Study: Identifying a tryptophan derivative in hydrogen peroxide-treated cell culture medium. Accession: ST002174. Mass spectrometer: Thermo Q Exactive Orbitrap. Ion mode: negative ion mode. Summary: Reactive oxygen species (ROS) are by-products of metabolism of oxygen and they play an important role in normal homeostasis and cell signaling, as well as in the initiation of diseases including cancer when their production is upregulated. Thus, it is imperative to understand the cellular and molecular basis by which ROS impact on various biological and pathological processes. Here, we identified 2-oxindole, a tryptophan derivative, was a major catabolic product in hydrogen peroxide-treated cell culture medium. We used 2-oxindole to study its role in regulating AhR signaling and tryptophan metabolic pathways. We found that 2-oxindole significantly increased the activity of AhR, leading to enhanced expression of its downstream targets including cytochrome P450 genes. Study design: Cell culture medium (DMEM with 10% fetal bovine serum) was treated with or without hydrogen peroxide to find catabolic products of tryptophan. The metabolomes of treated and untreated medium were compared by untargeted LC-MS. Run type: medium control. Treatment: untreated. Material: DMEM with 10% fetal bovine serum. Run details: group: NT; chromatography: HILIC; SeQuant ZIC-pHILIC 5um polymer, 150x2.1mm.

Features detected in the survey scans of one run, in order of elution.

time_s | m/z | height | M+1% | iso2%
225 | 250.037 | 3.6e4 | - | -
225 | 180.033 | 2.6e4 | - | -
225 | 134.972 | 2.5e4 | - | -
227 | 162.959 | 9.7e4 | - | -
227 | 235.953 | 4.5e4 | - | -
227 | 204.913 | 3.6e4 | - | -
227 | 184.967 | 3.1e4 | - | -
228 | 92.021 | 2.2e5 | - | -
228 | 93.018 | 1.8e5 | - | -
228 | 179.011 | 5.0e4 | - | -
228 | 336.899 | 3.2e4 | - | -
230 | 74.990 | 2.2e5 | - | -
230 | 93.000 | 1.7e5 | - | -
232 | 208.062 | 2.7e4 | - | -
232 | 141.055 | 2.3e4 | - | -
234 | 134.006 | 5.9e4 | - | -
235 | 91.005 | 6.3e4 | - | -
235 | 116.958 | 3.7e4 | - | -
239 | 91.039 | 5.1e4 | - | -
239 | 166.978 | 4.4e4 | - | -
239 | 293.127 | 3.1e4 | - | -
239 | 209.058 | 3.0e4 | - | -
239 | 182.093 | 2.6e4 | - | -
239 | 325.185 | 2.6e4 | - | -
239 | 263.105 | 2.5e4 | - | -
239 | 222.063 | 2.5e4 | - | -
239 | 247.095 | 2.5e4 | - | -
239 | 221.104 | 2.4e4 | - | -
239 | 82.048 | 2.3e4 | - | -
240 | 172.991 | 1.2e5 | - | -
240 | 105.059 | 5.0e4 | - | -
240 | 258.100 | 3.4e4 | - | -
240 | 242.116 | 3.3e4 | - | -
240 | 294.111 | 3.3e4 | - | -
240 | 232.120 | 3.1e4 | - | -
240 | 85.040 | 2.9e4 | - | -
240 | 276.100 | 2.5e4 | - | -
242 | 258.111 | 3.4e4 | - | -
242 | 213.097 | 2.8e4 | - | -
242 | 120.032 | 2.5e4 | - | -
242 | 94.997 | 2.3e4 | - | -
244 | 96.019 | 4.7e4 | - | -
244 | 110.071 | 4.1e4 | - | -
244 | 116.042 | 3.6e4 | - | -
244 | 141.020 | 3.4e4 | - | -
244 | 280.095 | 2.9e4 | - | -
244 | 245.079 | 2.7e4 | - | -
244 | 235.074 | 2.5e4 | - | -
246 | 69.008 | 1.8e5 | - | -
246 | 170.046 | 1.2e5 | - | -
246 | 89.013 | 1.1e5 | - | -
246 | 199.062 | 7.1e4 | - | -
246 | 126.030 | 6.5e4 | - | -
246 | 199.081 | 5.8e4 | - | -
246 | 135.038 | 4.5e4 | - | -
246 | 195.088 | 4.0e4 | - | -
246 | 153.077 | 3.9e4 | - | -
246 | 226.092 | 3.9e4 | - | -
246 | 153.041 | 3.9e4 | - | -
246 | 201.097 | 3.7e4 | - | -
246 | 68.024 | 3.6e4 | - | -
246 | 203.104 | 3.5e4 | - | -
246 | 284.127 | 3.5e4 | - | -
246 | 162.049 | 3.3e4 | - | -
246 | 205.084 | 3.2e4 | - | -
246 | 244.095 | 3.2e4 | - | -
246 | 244.084 | 3.1e4 | - | -
246 | 305.127 | 2.9e4 | - | -
246 | 219.100 | 2.9e4 | - | -
246 | 81.046 | 2.8e4 | - | -
246 | 97.003 | 2.8e4 | - | -
246 | 97.051 | 2.4e4 | - | -
246 | 254.080 | 2.4e4 | - | -
247 | 85.999 | 2.6e4 | - | -
251 | 152.038 | 2.7e4 | - | -
251 | 239.068 | 2.6e4 | - | -
251 | 235.170 | 2.4e4 | - | -
252 | 107.055 | 1.3e5 | - | -
252 | 128.016 | 7.9e4 | - | -
252 | 131.020 | 4.2e4 | - | -
252 | 188.986 | 3.5e4 | - | -
252 | 205.092 | 2.7e4 | - | -
254 | 132.083 | 2.8e4 | - | -
254 | 260.961 | 2.7e4 | - | -
254 | 242.079 | 2.5e4 | - | -
255 | 93.028 | 5.8e4 | - | -
255 | 162.041 | 3.8e4 | - | -
255 | 162.030 | 3.5e4 | - | -
255 | 135.019 | 3.4e4 | - | -
255 | 125.046 | 3.2e4 | - | -
255 | 112.059 | 3.0e4 | - | -
255 | 103.029 | 2.9e4 | - | -
255 | 108.047 | 2.8e4 | - | -
255 | 106.079 | 2.6e4 | - | -
255 | 93.020 | 2.6e4 | - | -
255 | 126.055 | 2.5e4 | - | -
255 | 145.019 | 2.5e4 | - | -
255 | 219.969 | 2.5e4 | - | -
255 | 172.087 | 2.4e4 | - | -
257 | 154.941 | 1.6e5 | - | -
